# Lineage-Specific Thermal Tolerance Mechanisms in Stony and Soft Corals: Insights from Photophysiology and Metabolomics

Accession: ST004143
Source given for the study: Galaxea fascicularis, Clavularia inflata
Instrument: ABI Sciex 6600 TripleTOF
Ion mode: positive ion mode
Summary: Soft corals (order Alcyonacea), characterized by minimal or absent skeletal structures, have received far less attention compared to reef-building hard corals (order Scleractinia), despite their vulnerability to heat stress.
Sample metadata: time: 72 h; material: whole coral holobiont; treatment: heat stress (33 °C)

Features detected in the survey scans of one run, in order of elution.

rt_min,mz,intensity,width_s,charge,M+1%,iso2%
6.58,111.092,1.4e6,126,-,-,-
6.59,261.145,5.8e6,3,1,13,-
6.59,112.062,5.7e6,39,-,-,-
6.60,126.078,9.5e6,3,-,-,-
6.60,269.105,2.5e6,14,1,18,-
6.60,251.094,9.4e5,13,-,-,-
6.61,273.145,3.7e6,3,-,-,-
6.61,123.067,1.6e6,133,-,-,-
6.61,250.128,1.3e6,7,1,24,-
6.62,158.092,3.2e6,11,-,-,-
6.62,268.139,2.3e6,7,-,-,-
6.62,218.139,1.8e6,3,-,-,-
6.62,426.988,8.3e5,25,-,-,-
6.63,247.129,1.6e6,5,-,-,-
6.63,322.990,8.3e5,14,-,-,-
6.65,204.123,7.0e6,4,-,-,-
6.66,126.077,9.3e6,8,-,-,-
6.67,99.055,5.5e6,21,-,-,-
6.67,201.123,1.9e6,3,-,-,-
6.67,91.050,1.6e6,27,-,-,-
6.68,72.081,1.6e6,29,-,-,-
6.68,132.113,1.5e6,6,-,-,-
6.69,115.087,1.6e6,7,-,-,-
6.69,483.061,1.0e6,5,-,-,-
6.69,404.993,1.0e6,16,1,26,-
6.70,116.071,8.4e5,69,-,-,-
6.73,160.105,9.9e5,30,-,-,-
6.73,260.171,8.8e5,4,-,-,-
6.73,205.082,8.3e5,11,-,-,-
6.76,306.932,1.2e6,3,-,-,-
6.77,164.921,2.9e6,5,-,-,-
6.78,162.076,9.6e6,91,-,-,-
6.78,82.065,2.6e6,64,-,-,-
6.78,347.145,9.8e5,7,-,-,-
6.78,339.111,8.4e5,5,-,-,-
6.79,382.837,2.5e6,3,-,-,-
6.79,128.071,2.2e6,39,-,-,-
6.79,502.771,1.6e6,3,-,-,-
6.79,132.066,1.2e6,9,-,-,-
6.79,510.239,1.1e6,15,2,51,-
6.79,378.853,1.0e6,3,-,-,-
6.80,142.939,4.3e6,3,-,-,-
6.80,236.113,3.6e6,8,-,-,-
6.80,202.997,3.1e6,4,-,-,-
6.80,480.792,1.7e6,3,-,-,-
6.80,404.820,1.5e6,4,-,-,-
6.80,401.869,1.5e6,3,-,-,-
6.80,376.820,1.4e6,3,-,-,-
6.80,297.897,1.2e6,3,-,-,-
6.80,281.920,1.1e6,4,-,-,-
6.80,518.751,1.1e6,5,-,-,-
6.80,360.842,1.0e6,3,-,-,-
6.80,276.964,9.4e5,3,-,-,-
6.80,496.769,8.7e5,3,-,-,-
6.81,218.975,1.5e6,4,-,-,-
6.81,426.802,1.5e6,4,-,-,-
6.81,398.801,8.3e5,5,-,-,-
6.81,241.129,8.2e5,5,-,-,-
6.82,284.870,9.7e6,7,-,-,-
6.82,297.185,1.6e6,8,-,-,-
6.82,445.833,1.1e6,4,-,-,-
6.82,688.672,8.2e5,7,-,-,-
6.83,546.752,2.8e6,6,-,-,-
6.83,808.625,1.4e6,5,-,-,-
6.83,540.734,1.2e6,6,-,-,-
6.83,187.073,1.0e6,89,-,-,-
6.83,278.862,8.2e5,6,-,-,-
6.84,213.123,4.6e6,6,1,9,-
6.84,303.902,4.1e6,5,1,17,17
6.84,524.771,2.7e6,5,-,-,-
6.84,502.788,2.2e6,3,-,-,-
6.84,764.661,1.9e6,3,-,-,-
6.84,786.646,1.7e6,4,-,-,-
6.84,344.929,1.3e6,5,-,-,-
6.84,497.832,1.2e6,3,-,-,-
6.84,259.937,1.2e6,4,-,-,-
6.84,565.783,1.1e6,5,-,-,-
6.84,321.913,1.0e6,5,-,-,-
6.84,543.802,1.0e6,3,-,-,-
6.84,204.087,9.4e5,65,-,-,-
6.84,1026.541,9.0e5,3,-,-,-
6.84,514.858,8.7e5,3,-,-,-
6.84,759.710,8.6e5,3,-,-,-
6.86,209.048,9.3e6,7,1,8,-
6.86,319.880,1.7e6,6,-,-,-
6.86,389.203,1.4e6,3,-,-,-
6.86,562.717,9.4e5,5,-,-,-
6.87,160.090,9.5e5,26,-,-,-
6.87,568.733,9.1e5,7,-,-,-
6.88,325.884,2.3e6,9,1,13,-
6.88,341.861,8.1e5,9,-,-,-
6.89,306.852,2.7e6,11,-,-,-
6.90,491.224,1.2e6,5,-,-,-
6.90,328.834,1.1e6,9,-,-,-
6.90,388.843,1.0e6,10,-,-,-
6.91,347.866,1.0e6,9,-,-,-
6.92,295.129,6.2e6,3,1,13,-
6.93,264.090,2.1e6,3,-,-,-
6.96,126.077,9.0e6,8,-,-,-
6.99,128.954,1.5e6,48,-,-,-
7.03,455.117,2.0e6,3,-,-,-
7.06,114.103,1.5e6,112,-,-,-
7.07,452.233,1.3e6,14,-,-,-
7.09,182.078,4.5e6,15,-,-,-
7.09,247.004,2.6e6,94,-,-,-
7.16,611.168,8.3e5,5,-,-,-
7.19,329.007,2.1e6,71,-,-,-
7.21,568.313,9.6e5,5,2,72,-
7.23,165.057,1.6e6,100,-,-,-
7.24,112.062,5.5e6,6,-,-,-
7.24,160.106,9.5e5,45,-,-,-
7.28,344.984,1.1e6,70,-,-,-
7.29,414.197,1.6e6,5,-,-,-
7.29,313.131,1.3e6,9,-,-,-
7.30,112.062,5.6e6,3,-,-,-
7.37,611.168,8.5e5,5,-,-,-
7.48,262.982,1.6e6,82,-,-,-
7.50,112.062,5.7e6,9,1,4,-
7.53,247.096,9.8e5,4,-,-,-
7.64,112.062,5.5e6,7,-,-,-
7.71,112.062,5.4e6,3,-,-,-
7.76,322.990,1.6e6,164,-,-,-
7.78,180.978,8.7e5,118,-,-,-
7.79,146.081,1.2e7,15,-,-,-
7.80,404.993,1.4e6,89,-,-,-
7.80,389.016,9.2e5,105,-,-,-
7.81,112.062,5.5e6,9,-,-,-
7.82,126.077,9.0e6,16,-,-,-
7.82,131.129,6.4e6,136,-,-,-
8.04,126.077,8.5e6,9,-,-,-
8.07,473.169,1.4e6,15,1,24,-
8.10,181.028,3.5e6,209,-,-,-
8.13,126.077,8.8e6,9,-,-,-
8.13,140.002,8.4e6,146,-,-,-
8.13,166.051,1.4e6,179,-,-,-
8.17,165.051,1.2e7,208,-,-,-
8.20,126.022,9.6e5,181,-,-,-
8.21,118.086,6.5e6,193,1,7,-
8.21,167.048,2.0e6,179,-,-,-
8.24,98.975,2.1e6,179,-,-,-
8.24,277.092,1.4e6,15,2,27,-
8.26,146.081,1.1e7,68,-,-,-
8.27,194.118,1.1e6,215,-,-,-
8.34,442.747,1.3e6,5,2,48,-
8.35,112.062,4.9e6,4,1,4,-
8.43,170.092,1.7e6,156,-,-,-
8.47,125.025,8.2e5,176,-,-,-
8.50,126.078,8.4e6,9,-,-,-
8.56,112.062,4.5e6,5,-,-,-
8.56,203.150,2.7e6,31,-,-,-
8.58,205.155,1.0e6,26,-,-,-
8.64,371.265,4.2e6,6,1,19,-
8.65,101.035,1.5e6,211,-,-,-
8.66,126.078,8.3e6,5,-,-,-
8.67,221.655,3.1e6,6,2,29,-
8.81,112.062,4.7e6,8,-,-,-
8.84,124.024,6.2e6,179,-,-,-
8.85,112.062,4.5e6,3,-,-,-
8.88,126.078,8.8e6,14,-,-,-
8.89,373.245,1.0e6,9,1,19,-
8.92,175.119,9.4e5,35,-,-,-
8.98,126.078,8.5e6,7,-,-,-
8.98,112.062,4.6e6,3,-,-,-
9.03,112.062,4.4e6,3,-,-,-
9.12,321.913,2.4e6,70,-,-,-
9.15,144.982,1.9e6,97,-,-,-
9.16,126.078,8.6e6,9,-,-,-
9.16,112.062,4.5e6,9,-,-,-
9.16,122.081,9.4e5,180,-,-,-
9.34,171.066,3.9e6,10,2,13,-
9.35,277.110,1.1e7,9,1,14,5
9.35,179.074,9.7e6,9,1,11,4
9.35,126.077,8.5e6,3,-,-,-
9.35,99.044,7.2e6,9,1,6,-
9.35,117.055,3.7e6,9,-,-,-
9.35,139.059,1.6e6,8,-,-,-
9.35,144.033,1.2e6,174,-,-,-
9.36,142.035,7.4e6,175,-,-,-
9.39,146.980,8.6e5,95,-,-,-
9.42,144.102,3.4e6,15,1,8,-
9.43,158.012,1.7e6,179,-,-,-
9.45,189.160,8.8e6,13,1,11,-
9.46,126.077,9.0e6,9,-,-,-
9.53,112.062,4.8e6,5,-,-,-
9.56,112.062,4.7e6,7,1,5,-
9.58,162.112,2.3e6,5,-,-,-
9.58,202.107,1.7e6,11,-,-,-
9.58,146.118,1.5e6,4,-,-,-
9.58,132.102,8.9e5,5,-,-,-
9.60,143.036,9.5e5,165,-,-,-
9.61,183.061,1.8e6,142,-,-,-
9.64,126.077,9.4e6,13,-,-,-
9.68,116.046,1.5e6,144,-,-,-
9.70,160.046,1.1e6,114,-,-,-
9.80,126.078,9.4e6,7,-,-,-
9.86,663.454,8.9e5,6,1,49,-
9.94,83.060,1.0e7,6,-,-,-
9.94,128.954,1.3e6,17,-,-,-
10.01,112.062,5.4e6,24,-,-,-
10.08,562.374,2.7e6,7,1,42,-
10.08,297.185,1.7e6,7,1,20,-
10.08,299.200,1.2e6,7,-,-,-
10.13,112.062,6.1e6,17,-,-,-
10.14,600.365,1.7e6,6,1,47,-
10.14,583.339,1.1e6,8,1,42,-
10.14,725.413,8.1e5,4,-,-,-
10.18,298.274,2.0e6,7,1,19,-
10.18,320.256,1.2e6,9,-,-,-
10.18,280.263,1.1e6,7,-,-,-
10.21,151.035,2.5e6,7,-,-,-
10.26,128.954,1.8e6,11,-,-,-
10.44,139.123,1.3e6,24,-,-,-
10.52,165.991,9.9e5,33,-,-,-
10.54,207.017,1.0e6,33,-,-,-
10.55,112.062,6.5e6,18,-,-,-
10.65,112.062,6.6e6,10,-,-,-
10.70,140.986,1.2e6,34,-,-,-
10.94,112.062,6.6e6,11,-,-,-
11.01,112.062,6.3e6,5,-,-,-
11.16,112.062,6.7e6,7,-,-,-
11.25,112.062,6.6e6,4,-,-,-
11.45,112.062,7.0e6,12,-,-,-
11.51,139.123,1.6e6,10,-,-,-
11.74,112.062,6.9e6,21,-,-,-
11.93,112.062,6.6e6,6,-,-,-
